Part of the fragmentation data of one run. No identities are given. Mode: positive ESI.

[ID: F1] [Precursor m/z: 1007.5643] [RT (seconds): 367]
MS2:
889.538, 999
383.253, 907
890.541, 544
627.391, 245
384.257, 182
926.556, 178
891.543, 145
927.560, 107
229.169, 97
628.394, 95
781.512, 80
583.362, 70
245.144, 52
360.214, 52
782.517, 45
399.227, 43
472.272, 43
507.291, 39
892.546, 39
344.205, 38
263.155, 37
217.148, 36

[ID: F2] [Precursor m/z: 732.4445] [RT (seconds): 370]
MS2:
229.169, 999
181.083, 610
153.086, 338
294.174, 321
213.137, 271
70.070, 240
183.161, 226
110.078, 221
223.169, 196
211.157, 180
251.166, 159
230.171, 138
249.149, 113
277.146, 111
116.078, 97
86.102, 84
217.148, 72
346.208, 64
244.145, 57
120.089, 55
342.261, 49
439.319, 48

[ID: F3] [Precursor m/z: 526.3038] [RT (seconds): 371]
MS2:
171.103, 999
227.169, 854
215.153, 590
70.069, 558
158.094, 449
312.191, 405
181.109, 367
144.089, 273
395.255, 244
228.171, 184
86.102, 178
229.169, 163
268.161, 145
172.105, 136
313.193, 122
130.073, 120
116.077, 118
110.078, 116
136.085, 115
413.244, 107
267.166, 104
284.193, 102

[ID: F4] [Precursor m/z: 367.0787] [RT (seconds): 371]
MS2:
321.092, 999
274.095, 986
241.112, 932
273.086, 899
349.090, 753
259.070, 402
275.100, 303
261.086, 276
291.045, 269
229.169, 210
242.116, 185
153.086, 165
110.077, 153

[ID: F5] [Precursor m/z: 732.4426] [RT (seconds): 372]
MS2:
229.169, 999
181.083, 752
294.174, 351
153.087, 351
70.069, 247
213.137, 239
110.078, 219
183.160, 219
223.170, 209
251.166, 189
211.157, 161
249.151, 126
230.173, 95
277.148, 89
86.102, 84
116.078, 69
217.147, 65
120.088, 65
230.129, 64
180.088, 60
182.086, 56
439.318, 56

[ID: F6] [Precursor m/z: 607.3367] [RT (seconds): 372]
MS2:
230.128, 999
70.069, 271
337.246, 124
136.084, 115
183.161, 100
231.132, 97
245.141, 92
213.174, 88
185.177, 84
213.100, 68
229.169, 60
594.362, 59
155.091, 58
217.147, 57
365.241, 54
376.247, 48
86.101, 44
252.151, 41
399.227, 35
133.069, 34

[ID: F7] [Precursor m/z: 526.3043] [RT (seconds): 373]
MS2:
171.103, 999
227.169, 773
215.153, 622
158.094, 458
70.069, 453
181.108, 366
312.192, 350
144.089, 303
395.252, 248
86.102, 172
268.162, 128
199.099, 122
228.172, 120
229.169, 113
284.193, 108
172.106, 94
168.091, 92
255.160, 88
413.245, 87
313.193, 86
136.084, 85
110.077, 80

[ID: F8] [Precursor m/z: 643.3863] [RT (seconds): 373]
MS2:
215.152, 999
183.160, 984
70.069, 842
261.024, 839
155.092, 780
385.268, 694
244.144, 623
127.095, 593
211.157, 374
342.261, 367
199.037, 311
272.177, 284
227.034, 274
86.101, 202
226.132, 196
245.144, 194
284.157, 172
245.201, 146
120.088, 145
147.085, 142
217.147, 126
169.144, 121

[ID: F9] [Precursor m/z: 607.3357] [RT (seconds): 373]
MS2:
230.128, 999
70.069, 284
337.245, 145
231.131, 126
136.084, 110
185.176, 99
213.174, 99
183.161, 94
245.143, 89
217.147, 84
229.169, 79
213.100, 74
155.092, 70
252.150, 68
594.362, 63
365.240, 60
376.247, 58
116.078, 57
86.102, 57
120.089, 47
261.140, 32
133.068, 32

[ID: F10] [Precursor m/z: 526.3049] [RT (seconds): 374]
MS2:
171.103, 999
227.169, 854
215.153, 592
70.069, 499
181.109, 356
158.094, 352
144.090, 345
312.190, 340
395.254, 243
268.163, 172
86.102, 167
229.168, 142
199.100, 122
228.172, 113
130.073, 104
136.084, 103
172.105, 99
168.090, 99
267.168, 98
210.141, 95
284.195, 93
159.098, 85

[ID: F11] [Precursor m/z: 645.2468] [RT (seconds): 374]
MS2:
215.152, 999
261.024, 736
385.269, 676
70.069, 525
244.144, 503
155.091, 377
227.034, 295
643.423, 284
183.161, 266
272.178, 235
127.094, 220
199.037, 205
226.133, 131
386.272, 126
342.260, 123
147.085, 117
211.157, 116
86.102, 113
245.148, 108
169.144, 108
217.147, 100
325.207, 94

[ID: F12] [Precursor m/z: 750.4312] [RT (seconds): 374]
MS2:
562.856, 999
344.203, 828
563.357, 647
233.143, 519
261.140, 492
583.359, 404
70.070, 316
171.160, 286
199.157, 274
227.117, 272
376.210, 270
563.859, 261
229.170, 227
118.094, 220
463.781, 208
199.119, 192
261.175, 188
455.294, 182
234.146, 161
72.085, 154
215.152, 147
245.138, 144

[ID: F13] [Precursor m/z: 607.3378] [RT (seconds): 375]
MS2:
230.128, 999
70.069, 222
245.140, 132
231.130, 122
185.176, 111
337.244, 102
136.084, 101
213.100, 100
213.173, 87
183.161, 86
86.101, 85
217.147, 76
365.241, 75
594.364, 73
229.169, 59
155.091, 56
376.248, 56
133.069, 45
120.088, 43
252.150, 42
72.085, 37
261.142, 35

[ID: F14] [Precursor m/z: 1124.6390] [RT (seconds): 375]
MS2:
926.558, 999
583.361, 783
781.511, 548
927.561, 530
584.364, 269
782.514, 245
455.294, 205
344.204, 168
342.203, 149
928.563, 140
653.444, 128
472.270, 119
682.436, 118
454.259, 77
555.366, 70
472.322, 64
654.446, 63
585.367, 62
783.517, 54
456.298, 54
486.302, 50
683.439, 44

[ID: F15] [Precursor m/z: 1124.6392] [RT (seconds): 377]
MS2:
926.557, 999
583.361, 772
781.510, 541
927.560, 534
584.364, 266
782.514, 242
455.294, 201
344.204, 175
342.203, 149
928.563, 144
653.444, 131
472.270, 119
682.435, 113
454.258, 76
555.365, 70
472.321, 63
585.366, 62
654.446, 61
783.516, 55
456.297, 55
486.302, 51
199.156, 44

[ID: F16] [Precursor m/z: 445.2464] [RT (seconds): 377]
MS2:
136.084, 999
70.069, 784
229.169, 736
235.159, 673
263.155, 517
217.147, 349
383.253, 338
155.091, 280
245.144, 247
72.085, 189
286.194, 172
127.095, 134
236.162, 127
314.198, 117
399.228, 108
137.087, 103
86.102, 90
120.088, 87
230.173, 85
384.258, 85
264.158, 60
246.148, 53

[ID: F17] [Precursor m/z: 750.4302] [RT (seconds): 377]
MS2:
344.204, 999
562.857, 980
233.143, 869
261.139, 803
563.357, 685
376.210, 627
70.070, 529
583.360, 404
199.156, 384
171.160, 359
227.117, 349
261.175, 289
118.094, 264
563.860, 231
199.120, 214
342.202, 211
455.293, 208
229.169, 202
279.153, 193
116.077, 178
584.364, 174
345.207, 157

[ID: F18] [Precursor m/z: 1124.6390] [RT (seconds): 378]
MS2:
926.557, 999
583.361, 790
781.510, 540
927.560, 532
584.364, 269
782.513, 243
455.294, 206
344.203, 172
342.203, 151
928.562, 139
653.444, 134
472.270, 116
682.435, 115
454.258, 77
555.365, 75
472.321, 65
585.366, 60
654.445, 60
783.516, 57
456.297, 54
486.301, 51
199.157, 48

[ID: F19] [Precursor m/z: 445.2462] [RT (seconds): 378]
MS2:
136.084, 999
70.069, 718
229.169, 592
235.159, 574
263.156, 468
217.148, 336
155.092, 304
383.253, 294
72.085, 227
245.144, 226
127.095, 179
286.195, 136
399.229, 103
236.163, 88
230.171, 87
86.102, 85
137.087, 80
120.088, 76
264.158, 70
218.151, 58
314.199, 56
360.215, 52

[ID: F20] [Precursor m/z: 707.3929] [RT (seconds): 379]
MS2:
186.135, 999
229.169, 599
116.078, 435
250.134, 407
70.069, 380
705.440, 312
211.157, 309
507.292, 292
360.215, 284
183.160, 272
214.133, 247
244.145, 199
688.443, 196
230.129, 193
347.192, 193
326.228, 183
460.283, 157
169.108, 139
215.153, 132
284.142, 131
155.091, 120
127.095, 112

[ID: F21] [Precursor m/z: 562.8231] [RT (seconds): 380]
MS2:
344.203, 999
463.781, 745
464.283, 380
171.160, 364
199.156, 342
455.293, 322
70.069, 308
227.117, 276
118.093, 262
342.203, 260
72.085, 234
199.120, 215
405.238, 205
245.143, 191
345.206, 166
472.321, 150
472.269, 141
120.088, 126
229.133, 120
427.297, 114
464.784, 113
217.147, 107

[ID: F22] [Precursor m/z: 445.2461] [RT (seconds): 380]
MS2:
136.084, 999
70.069, 859
229.169, 635
235.159, 574
263.155, 411
217.147, 339
383.252, 330
155.091, 285
245.144, 205
72.085, 150
127.095, 135
286.194, 130
137.088, 125
86.102, 104
230.171, 91
120.088, 89
399.230, 89
314.198, 87
264.156, 78
236.163, 75
384.256, 64
218.151, 61

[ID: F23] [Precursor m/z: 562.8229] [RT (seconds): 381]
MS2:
344.203, 999
463.781, 746
464.283, 368
171.160, 366
199.156, 350
70.069, 315
455.293, 315
227.117, 266
342.203, 261
118.093, 256
72.085, 241
199.120, 206
245.143, 206
405.238, 203
345.206, 167
472.321, 145
472.269, 139
120.088, 132
229.132, 118
427.297, 114
217.147, 113
464.784, 111

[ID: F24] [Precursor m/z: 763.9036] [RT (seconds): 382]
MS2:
244.144, 999
245.147, 180
229.169, 127
147.085, 114
70.070, 100
230.130, 93
365.242, 80
217.147, 65
337.245, 61
183.161, 60
360.217, 57
215.154, 55
263.156, 52
86.101, 50
227.117, 48
656.366, 44
155.092, 39
326.229, 38
211.158, 35

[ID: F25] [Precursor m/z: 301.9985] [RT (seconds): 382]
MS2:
256.008, 999
240.984, 519
212.034, 129
257.012, 103
222.018, 94
210.018, 92
258.005, 92
284.006, 71
241.986, 69
242.978, 64
239.975, 55
209.007, 54
208.002, 54

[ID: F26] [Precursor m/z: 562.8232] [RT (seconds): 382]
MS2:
344.203, 999
463.781, 733
464.283, 377
171.160, 371
199.156, 367
70.069, 328
455.293, 298
227.117, 275
342.203, 268
118.094, 262
72.085, 251
245.142, 236
199.120, 221
405.238, 204
345.206, 164
472.322, 143
472.270, 140
120.088, 136
229.133, 125
427.298, 120
217.147, 118
464.784, 111

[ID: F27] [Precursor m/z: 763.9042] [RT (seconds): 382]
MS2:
244.144, 999
245.146, 181
147.086, 138
70.069, 121
365.244, 85
229.170, 84
230.129, 71
656.367, 62
183.161, 54
263.155, 53
227.116, 52
337.246, 50
215.153, 50
360.215, 49
217.147, 45
86.102, 44
357.236, 43
211.159, 41
507.292, 40
326.227, 36

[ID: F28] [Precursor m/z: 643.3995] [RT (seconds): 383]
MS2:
244.145, 999
70.069, 183
325.208, 168
147.086, 154
226.133, 140
245.147, 123
553.368, 121
213.173, 77
438.298, 69
197.141, 65
169.144, 62
227.117, 58
229.170, 54
409.309, 52
310.232, 51
185.176, 48
86.102, 47
183.161, 45
230.128, 45
440.278, 43
554.371, 43
211.158, 39

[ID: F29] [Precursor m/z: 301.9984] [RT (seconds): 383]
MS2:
256.008, 999
240.984, 479
257.010, 143
258.005, 118
222.019, 91
208.002, 84
212.033, 75
238.014, 74
210.017, 69
209.009, 61
242.980, 54
284.005, 45
239.973, 41
180.006, 39
197.008, 35

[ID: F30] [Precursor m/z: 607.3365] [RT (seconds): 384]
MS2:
230.128, 999
70.069, 185
337.245, 130
136.084, 99
213.173, 93
231.131, 92
185.177, 88
245.142, 79
183.161, 75
213.100, 74
594.361, 73
365.242, 64
217.147, 60
155.091, 57
376.247, 54
252.151, 52
133.069, 44
86.102, 42

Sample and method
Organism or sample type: Burkholderia
Mass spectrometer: impact
This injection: strain: Burkholderia cenocepacia J2315; medium: LB; extract: solid-phase extraction; genotype: wild type
Study: Burkholderia trimethoprim LB
